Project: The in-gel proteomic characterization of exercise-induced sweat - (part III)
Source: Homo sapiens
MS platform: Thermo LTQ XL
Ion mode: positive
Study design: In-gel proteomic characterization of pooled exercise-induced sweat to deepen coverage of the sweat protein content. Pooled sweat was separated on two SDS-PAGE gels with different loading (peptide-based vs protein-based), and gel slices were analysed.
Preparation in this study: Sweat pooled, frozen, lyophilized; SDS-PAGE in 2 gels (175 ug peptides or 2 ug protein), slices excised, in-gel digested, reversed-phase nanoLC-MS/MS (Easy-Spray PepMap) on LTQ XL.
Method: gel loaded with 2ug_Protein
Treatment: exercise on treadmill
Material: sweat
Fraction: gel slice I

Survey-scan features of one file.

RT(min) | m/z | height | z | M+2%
11.36 | 670.950 | 8.5e4 | 1 | -
11.36 | 539.930 | 7.6e4 | - | -
11.36 | 653.923 | 6.9e4 | - | -
11.49 | 675.905 | 7.3e4 | - | -
11.61 | 680.860 | 8.7e4 | 1 | -
11.86 | 816.835 | 6.5e4 | 1 | -
11.99 | 660.873 | 7.3e4 | 1 | -
12.11 | 598.867 | 9.3e4 | 1 | -
12.97 | 560.870 | 1.3e5 | 1 | -
13.22 | 430.912 | 1.1e5 | 1 | -
13.22 | 696.845 | 9.7e4 | 1 | -
13.30 | 424.895 | 1.1e5 | - | -
15.70 | 688.397 | 1.5e5 | - | -
15.70 | 710.379 | 8.5e4 | 1 | 9
16.21 | 710.829 | 1.0e5 | 2 | -
16.46 | 729.459 | 5.1e5 | 1 | 7
16.46 | 825.480 | 1.6e5 | 1 | -
16.46 | 773.423 | 1.0e5 | 1 | 13
16.58 | 614.458 | 1.3e6 | - | -
16.58 | 751.442 | 3.2e5 | 1 | -
16.58 | 637.443 | 1.9e5 | 1 | -
16.58 | 616.464 | 7.7e4 | 1 | -
16.70 | 538.344 | 6.5e4 | - | -
16.82 | 767.406 | 8.4e4 | - | -
17.07 | 560.302 | 3.4e5 | 1 | 5
17.18 | 679.386 | 1.6e5 | 1 | 9
17.18 | 559.292 | 1.3e5 | - | -
17.18 | 667.268 | 7.1e4 | 1 | -
17.18 | 673.285 | 7.0e4 | 1 | -
17.30 | 537.310 | 4.2e5 | 1 | 4
17.30 | 582.284 | 1.3e5 | - | -
17.66 | 682.350 | 6.6e4 | - | -
17.78 | 623.347 | 2.4e5 | - | -
17.78 | 688.360 | 7.9e4 | 1 | -
17.89 | 886.497 | 4.5e6 | 1 | 12
17.89 | 515.328 | 2.7e6 | 1 | 3
17.89 | 908.478 | 1.6e6 | 1 | 10
17.89 | 672.365 | 9.3e5 | 1 | 6
17.89 | 558.323 | 7.9e5 | 1 | -
17.89 | 443.752 | 5.0e5 | 2 | -
17.89 | 924.444 | 3.9e5 | 1 | 11
17.89 | 930.461 | 3.4e5 | 1 | -
17.89 | 940.415 | 1.2e5 | - | -
17.89 | 461.270 | 1.1e5 | 1 | -
17.89 | 952.445 | 7.9e4 | 1 | 16
17.89 | 439.228 | 7.7e4 | - | -
17.89 | 473.716 | 7.1e4 | - | -
17.89 | 785.449 | 7.0e4 | 1 | -
17.89 | 454.743 | 6.9e4 | 2 | -
17.89 | 678.321 | 6.3e4 | - | -
17.99 | 601.365 | 8.2e5 | 1 | 5
17.99 | 645.329 | 9.7e4 | 1 | -
18.12 | 402.245 | 6.9e4 | - | -
18.24 | 462.725 | 8.9e4 | 1 | -
18.24 | 624.350 | 6.7e4 | 1 | -
18.47 | 720.349 | 1.6e5 | 1 | -
18.47 | 589.353 | 1.2e5 | 1 | -
18.59 | 676.385 | 2.1e6 | 1 | 8
18.59 | 698.367 | 5.2e5 | 1 | -
18.59 | 700.343 | 9.4e4 | 1 | -
18.70 | 389.238 | 7.7e4 | 1 | -
18.95 | 714.332 | 1.2e5 | - | -
19.19 | 575.756 | 1.1e5 | 2 | -
19.19 | 1150.507 | 1.1e5 | 1 | -
19.31 | 564.765 | 9.8e5 | 2 | -
19.31 | 513.312 | 7.1e5 | 1 | -
19.31 | 1128.525 | 4.1e5 | 1 | 19
19.31 | 814.403 | 4.0e5 | 1 | 12
19.31 | 885.440 | 2.7e5 | 1 | 16
19.31 | 628.339 | 2.3e5 | 1 | -
19.31 | 757.381 | 1.1e5 | 1 | -
19.80 | 792.408 | 1.1e5 | 1 | -
19.92 | 557.784 | 3.8e5 | - | -
19.92 | 557.533 | 2.8e5 | 2 | -
19.92 | 704.374 | 1.0e5 | 2 | -
19.92 | 558.285 | 7.4e4 | - | -
19.92 | 671.665 | 6.3e4 | 3 | -
20.28 | 529.584 | 1.8e5 | 3 | -
20.28 | 793.874 | 1.8e5 | 2 | -
20.41 | 641.001 | 2.6e5 | 3 | -
20.79 | 620.270 | 9.9e4 | 2 | -
20.79 | 466.997 | 7.3e4 | - | -
20.91 | 487.003 | 6.9e4 | - | -
21.16 | 459.003 | 2.5e5 | 1 | 21
21.16 | 794.366 | 2.5e5 | - | -
21.26 | 1107.529 | 4.3e5 | - | -
21.26 | 459.034 | 1.3e5 | - | -
21.26 | 423.226 | 9.4e4 | - | -
21.26 | 823.417 | 8.0e4 | 1 | -
21.36 | 1045.561 | 1.3e6 | 1 | 18
21.36 | 445.015 | 5.7e5 | - | -
21.36 | 523.283 | 4.2e5 | 2 | -
21.36 | 758.413 | 3.4e5 | 1 | -
21.36 | 474.976 | 3.3e5 | - | -
21.36 | 932.477 | 2.5e5 | 1 | -
21.36 | 661.361 | 1.8e5 | 1 | -
21.36 | 845.444 | 1.7e5 | 1 | -
21.36 | 379.710 | 1.5e5 | - | -
21.36 | 1006.538 | 1.3e5 | - | -
21.36 | 590.323 | 1.1e5 | 1 | -
